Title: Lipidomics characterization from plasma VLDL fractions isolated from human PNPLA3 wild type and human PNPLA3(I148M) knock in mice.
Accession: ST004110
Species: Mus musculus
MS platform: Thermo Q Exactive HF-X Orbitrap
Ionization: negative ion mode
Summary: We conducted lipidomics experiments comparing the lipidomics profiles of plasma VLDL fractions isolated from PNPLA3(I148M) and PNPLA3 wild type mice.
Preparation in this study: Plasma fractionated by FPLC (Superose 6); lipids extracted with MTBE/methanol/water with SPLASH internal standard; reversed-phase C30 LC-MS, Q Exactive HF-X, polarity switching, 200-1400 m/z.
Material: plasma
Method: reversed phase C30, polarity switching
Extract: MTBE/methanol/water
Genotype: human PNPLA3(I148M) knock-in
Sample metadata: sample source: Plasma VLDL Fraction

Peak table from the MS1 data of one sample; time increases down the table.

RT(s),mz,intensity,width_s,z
639,568.8928,9.2e4,37,-
639,280.0899,7.2e4,15,-
640,249.9636,9.8e4,6,-
640,311.1690,8.6e4,10,-
642,656.8229,1.3e5,19,-
643,294.9539,8.6e4,15,-
643,642.8066,7.7e4,11,-
643,688.9591,7.0e4,7,-
644,357.1167,6.6e4,12,-
645,224.9499,1.1e5,6,-
645,243.0605,6.4e4,14,-
646,353.9548,6.1e4,18,-
646,514.8938,1.2e5,19,-
646,362.9418,6.7e4,10,-
646,500.9067,6.2e4,9,-
647,236.9296,9.5e4,17,-
647,304.9144,6.4e4,11,-
648,372.1276,6.1e4,5,-
649,249.1210,7.8e4,8,-
649,443.1511,7.3e4,9,-
649,231.0486,6.1e4,13,-
649,290.1196,6.0e4,7,-
650,838.9475,9.0e4,10,-
650,610.8419,7.7e4,15,-
650,424.8889,5.9e4,11,-
650,840.9461,5.8e4,6,-
651,727.6007,9.4e4,27,-
651,247.7944,7.9e4,17,-
651,376.0680,6.1e4,23,-
652,346.9974,8.2e4,18,-
652,453.4315,5.3e4,4,-
652,466.9447,5.1e4,11,-
653,237.0758,8.6e4,9,-
653,278.1109,6.9e4,12,-
654,250.9806,1.0e5,19,-
654,458.8943,5.3e4,7,-
654,243.0605,9.5e4,19,-
654,230.0414,7.4e4,11,-
654,814.6015,6.2e4,10,-
654,287.0985,5.4e4,6,-
655,317.0969,5.3e4,4,-
656,250.1605,8.4e4,14,-
656,680.4147,8.1e4,9,-
658,249.9638,1.0e5,9,-
658,219.0984,6.5e4,23,-
659,253.1448,6.8e4,9,-
659,290.1195,5.9e4,10,-
660,249.1167,9.8e4,8,-
661,242.1765,9.3e4,44,-
661,249.2141,7.7e4,15,-
661,507.2072,5.2e4,10,-
662,813.5987,1.3e5,18,-
662,267.0679,1.0e5,46,-
662,249.1197,8.6e4,5,-
662,455.1521,5.0e4,7,-
663,602.8545,7.3e4,4,-
663,384.9482,6.8e4,9,-
663,239.0672,5.5e4,9,-
664,443.1512,6.6e4,9,-
665,330.1119,9.3e4,22,-
666,840.9451,6.6e4,8,-
666,534.9313,6.2e4,10,-
666,212.9648,5.3e4,9,-
668,237.0756,7.5e4,27,-
668,552.9427,6.0e4,7,-
668,209.1542,5.5e4,10,-
669,248.8297,9.8e4,16,-
669,227.0281,7.0e4,11,-
669,369.1032,6.7e4,20,-
669,372.1272,6.6e4,13,-
670,249.9638,8.5e4,9,-
670,253.1449,7.1e4,19,-
671,294.9539,9.3e4,21,-
671,640.8101,8.1e4,14,-
672,325.1845,8.8e4,23,-
674,236.9298,1.1e5,27,-
676,443.1512,5.9e4,5,-
677,225.8970,1.1e5,12,-
677,249.1177,1.0e5,37,-
677,346.9974,1.0e5,18,-
677,311.1692,8.0e4,8,-
677,280.0897,7.2e4,7,-
677,610.8433,6.7e4,14,-
678,250.9805,9.5e4,21,-
679,212.8817,1.2e5,9,-
679,210.8837,1.1e5,10,-
679,243.0603,8.5e4,9,-
679,424.8887,8.0e4,11,-
679,212.9649,6.7e4,16,-
680,224.9488,1.4e5,20,-
680,200.9190,7.2e4,28,-
682,348.8601,9.4e4,10,-
682,235.9192,6.9e4,16,-
684,219.0984,7.6e4,27,-
684,756.9464,7.1e4,8,-
684,330.1119,1.0e5,19,-
684,376.0678,6.5e4,7,-
684,301.5255,6.2e4,57,-
685,224.9441,1.3e5,11,-
685,229.1088,4.9e4,6,-
686,230.0414,8.4e4,38,-
686,552.9427,6.9e4,15,-
686,500.9067,6.8e4,38,-
688,249.0098,1.9e5,26,-
688,550.9452,7.5e4,48,-
688,640.8104,5.9e4,14,-
690,443.1512,7.2e4,9,-
690,439.4158,7.1e4,9,-
691,278.1110,6.4e4,4,-
692,248.7304,1.4e5,9,-
692,534.9317,6.4e4,7,-
692,287.0988,4.9e4,10,-
692,224.9477,1.4e5,7,-
692,231.0481,1.0e5,12,-
693,249.0518,1.8e5,6,-
693,249.2136,1.1e5,8,-
693,249.9638,9.0e4,8,-
693,357.0642,6.9e4,11,-
694,624.8596,1.0e5,21,-
694,294.9539,9.4e4,20,-
694,317.0964,6.6e4,4,-
694,219.0985,6.3e4,4,-
696,224.9447,1.3e5,6,-
696,482.9576,1.0e5,29,-
696,367.1351,7.9e4,12,-
696,582.9087,7.5e4,20,-
697,248.8268,9.4e4,5,-
697,330.1118,7.7e4,6,-
697,243.0602,7.1e4,15,-
697,826.5615,6.0e4,5,-
699,840.9446,6.9e4,18,-
699,212.9649,6.4e4,5,-
699,688.9572,6.4e4,11,-
699,540.9235,5.2e4,11,-
700,726.6457,9.4e4,11,-
700,237.0757,8.1e4,25,-
700,250.9805,9.8e4,5,-
700,248.8307,9.0e4,6,-
700,249.9639,8.3e4,8,-
700,362.8762,7.3e4,13,-
700,396.8920,5.6e4,11,-
700,304.9145,5.4e4,6,-
702,267.0680,8.3e4,19,-
702,640.8107,5.8e4,7,-
703,242.1765,8.2e4,21,-
703,311.1693,7.3e4,18,-
703,610.8426,5.8e4,10,-
704,357.0642,6.8e4,9,-
705,346.9973,6.8e4,12,-
705,582.8820,6.7e4,10,-
706,249.1162,9.5e4,14,-
707,582.9083,7.1e4,19,-
708,514.8939,9.1e4,53,-
708,425.4005,6.0e4,13,-
709,253.1448,5.1e4,6,-
710,224.9439,1.4e5,17,-
710,735.5825,6.8e4,14,-
710,472.9360,6.0e4,17,-
711,249.0096,1.2e5,16,-
711,506.8718,7.0e4,8,-
712,250.1605,1.1e5,49,-
712,372.1274,9.5e4,10,-
712,230.0415,6.3e4,4,-
713,652.8288,9.9e4,72,-
713,250.9807,7.5e4,6,-
713,355.0873,6.7e4,8,-
713,219.0983,6.0e4,23,-
714,224.9480,1.3e5,18,-
714,458.8948,8.1e4,22,-
714,455.4112,5.0e4,5,-
715,384.9485,8.4e4,59,-
715,610.8435,6.2e4,7,-
715,838.9488,8.9e4,47,-
715,353.9547,7.7e4,19,-
715,642.8070,6.6e4,10,-
716,248.9371,1.4e5,10,-
716,362.8763,1.0e5,5,-
717,212.9646,5.0e4,13,-
718,235.9192,6.7e4,10,-
718,287.0984,5.8e4,8,-
719,562.8745,1.8e5,9,-
719,249.9639,1.1e5,11,-
719,262.9896,8.4e4,62,-
719,304.9144,7.4e4,8,-
719,232.9320,5.5e4,7,-
720,376.0680,6.6e4,16,-
720,638.8132,6.2e4,15,-
722,498.7851,2.0e5,5,-
722,720.5911,1.8e5,30,1
722,352.8542,1.4e5,5,-
722,210.8838,1.3e5,9,-
722,250.9805,9.6e4,18,-
722,466.9448,7.3e4,19,-
722,658.8192,7.2e4,17,-
722,311.1692,6.9e4,48,-
722,727.6008,6.3e4,9,-
723,249.9637,9.2e4,4,-
724,812.6291,1.1e5,24,-
724,640.8106,8.4e4,21,-
724,355.0875,6.0e4,6,-
725,247.7946,1.0e5,64,-
725,243.0604,9.7e4,27,-
725,624.8593,9.4e4,13,-
725,636.8777,5.5e4,8,-
726,249.9637,1.4e5,9,-
727,756.9460,8.5e4,10,-
728,590.8987,5.3e4,5,-
729,249.1181,9.6e4,20,-
729,218.0780,7.9e4,11,-
729,455.1516,6.8e4,4,-
729,838.9488,6.7e4,12,-
729,726.6447,9.3e4,59,-
729,699.6187,8.5e4,27,-
729,248.8267,8.4e4,14,-
730,610.8427,6.1e4,9,-
730,303.9135,5.0e4,9,-
731,799.6105,1.5e5,19,-
731,778.6387,1.4e5,14,-
731,262.9896,1.1e5,43,-
731,550.9451,1.0e5,25,-
731,582.9090,8.4e4,10,-
731,642.8074,7.4e4,9,-
732,747.6130,1.9e5,33,-
732,331.9732,1.5e5,25,-
732,294.9538,8.1e4,16,-
732,237.0757,7.9e4,24,-
733,568.8909,1.8e5,14,-
733,249.2141,1.1e5,25,-
733,541.8620,1.0e5,10,-
733,483.4426,1.0e5,14,-
733,481.4635,1.0e5,12,-
733,236.1056,9.5e4,15,-
733,622.7965,9.1e4,6,-
733,453.4318,9.1e4,14,-
733,362.9415,7.5e4,27,-
733,200.9190,6.2e4,8,-
734,534.8670,1.9e5,12,-
734,503.9071,1.8e5,13,-
734,570.8254,1.5e5,12,-
734,564.8957,1.5e5,12,-
734,534.9301,1.4e5,17,-
734,474.9332,1.4e5,11,-
734,519.9195,1.4e5,14,-
734,576.8166,1.3e5,11,-
734,454.9008,1.3e5,12,-
734,248.7301,1.2e5,34,-
734,538.8374,1.1e5,13,-
734,424.9339,1.0e5,13,-
734,527.4672,8.2e4,12,-
734,438.9498,7.9e4,4,-
734,239.0671,5.8e4,9,-
735,590.8326,1.7e5,12,-
735,532.9318,1.7e5,12,-
735,574.8198,1.7e5,12,-
735,469.9458,1.1e5,13,-
735,455.4113,8.9e4,18,-
735,358.0863,8.8e4,24,-
735,582.8440,8.8e4,9,-
735,397.3690,7.6e4,18,-
736,434.9809,1.2e5,10,-
736,496.8504,1.2e5,11,-
736,253.1448,1.1e5,35,-
736,510.8658,9.7e4,10,-
736,280.0899,9.1e4,49,-
736,524.8199,8.7e4,12,-
736,386.1301,8.7e4,12,-
736,574.7955,6.5e4,6,-
737,572.8221,2.0e5,12,-
737,505.9038,1.7e5,12,-
737,342.0534,1.3e5,17,-
737,528.8138,1.0e5,12,-
737,413.0908,1.0e5,15,-
737,496.9741,8.2e4,12,-
737,485.9583,7.2e4,12,-
737,528.9374,6.1e4,8,-
737,772.9588,5.9e4,12,-
737,508.8693,1.8e5,13,-
737,530.9349,1.4e5,12,-
737,566.8929,1.4e5,12,-
737,474.9077,1.3e5,12,-
737,600.8541,1.2e5,10,-
737,422.9366,1.2e5,12,-
737,551.8836,1.1e5,12,-
737,727.6009,1.1e5,7,1
737,488.8622,1.1e5,12,-
737,247.7945,1.0e5,19,-
737,458.9558,8.8e4,5,-
737,530.8109,7.9e4,8,-
737,232.9320,7.4e4,6,-
737,314.1089,6.6e4,11,-
737,524.9077,6.3e4,6,-
737,428.1017,5.6e4,9,-
737,383.3533,5.6e4,5,-
738,249.9639,1.9e5,9,-
738,470.9134,1.7e5,13,-
738,540.8340,1.2e5,12,-
738,249.1207,1.1e5,7,-
738,876.5781,1.1e5,11,-
738,507.2078,1.0e5,22,-
738,488.9491,1.0e5,9,-
738,598.8573,9.4e4,9,-
738,411.3850,8.3e4,17,-
738,362.8763,7.9e4,37,-
738,407.1692,7.9e4,11,-
738,436.9525,6.9e4,9,-
739,722.6175,1.2e5,7,1
739,558.8685,1.1e5,13,-
739,770.9617,1.0e5,17,-
739,425.4006,9.3e4,22,-
739,543.0276,7.5e4,10,-
739,562.8986,7.2e4,8,-
740,330.1119,1.8e5,30,-
740,208.0725,1.5e5,18,-
740,517.9224,1.3e5,13,-
740,542.8310,1.2e5,10,-
740,369.1032,1.1e5,20,-
740,918.6148,9.7e4,8,-
740,690.9560,9.1e4,13,-
740,372.1271,8.9e4,35,-
740,844.9484,8.7e4,15,-
740,502.8817,8.3e4,10,-
740,735.5824,8.1e4,60,-
740,510.8909,7.9e4,8,-
740,287.0985,7.8e4,21,-
740,346.9974,7.6e4,24,-
740,620.7997,7.6e4,10,-
740,331.1130,7.1e4,7,-
741,526.8169,1.6e5,12,-
741,299.9192,9.8e4,34,-
741,602.8528,9.1e4,25,-
741,448.9967,8.3e4,10,-
741,485.1621,6.5e4,9,-
741,509.8978,6.1e4,9,-
742,400.1088,6.6e4,4,-
742,793.6302,6.5e4,17,-
743,249.1168,1.1e5,20,-
743,355.0871,1.0e5,23,-
743,231.0481,9.4e4,13,-
743,455.1519,9.2e4,21,-
743,701.5855,8.8e4,35,-
743,877.5263,6.6e4,4,-
744,813.5990,1.7e5,12,1
744,209.1542,7.4e4,12,-
745,248.9381,2.0e5,12,-
745,536.9287,1.4e5,19,-
745,344.0908,1.1e5,7,-
745,640.8104,9.2e4,82,-
745,315.0819,7.0e4,3,-
745,608.8464,1.7e5,10,-
745,224.9445,1.3e5,22,-
745,290.1195,6.4e4,17,-
746,353.9548,8.3e4,25,-
746,325.1844,8.2e4,36,-
746,632.8832,6.8e4,7,-
747,285.9094,6.4e4,15,-
748,514.8937,7.9e4,6,-
748,200.9192,5.6e4,7,-
748,202.9179,5.3e4,14,-
749,562.8747,1.8e5,16,-
749,314.9094,8.3e4,8,-
749,571.8935,5.8e4,10,-
750,762.5099,1.9e5,7,-
750,243.0603,1.1e5,19,-
750,212.9649,5.8e4,13,-
751,212.9106,1.5e5,5,-
751,248.8270,9.6e4,22,-
751,362.9412,6.8e4,7,-
753,534.9321,6.4e4,7,-
753,642.8078,9.1e4,31,-
753,638.8137,7.7e4,12,-
754,486.9527,7.1e4,7,-
754,227.0280,5.8e4,24,-
755,314.9095,1.1e5,7,-
755,894.5504,1.1e5,8,-
757,634.8809,7.5e4,15,-
757,245.9890,6.7e4,15,-
757,399.9599,6.1e4,18,-
757,414.1249,6.0e4,7,-
757,372.9014,5.1e4,7,-
758,337.9064,2.0e5,137,-
758,249.9638,1.3e5,10,-
758,242.1765,1.0e5,72,-
758,393.9435,6.7e4,16,-
758,212.9876,5.2e4,10,-
759,616.8707,8.0e4,11,-
760,248.7296,1.2e5,16,-
760,219.0984,7.5e4,32,-
760,770.9613,6.7e4,7,-
760,492.8565,5.7e4,8,-
760,649.5538,1.1e5,24,-
762,446.9063,1.6e5,11,-
762,514.8938,1.0e5,35,-
762,458.8946,6.5e4,6,-
762,411.3848,6.4e4,13,-
763,243.0604,8.6e4,115,-
763,353.9548,7.9e4,36,-
764,357.1167,8.1e4,4,-
764,292.0897,6.6e4,8,-
764,216.1178,6.0e4,12,-
766,301.5255,7.0e4,25,-
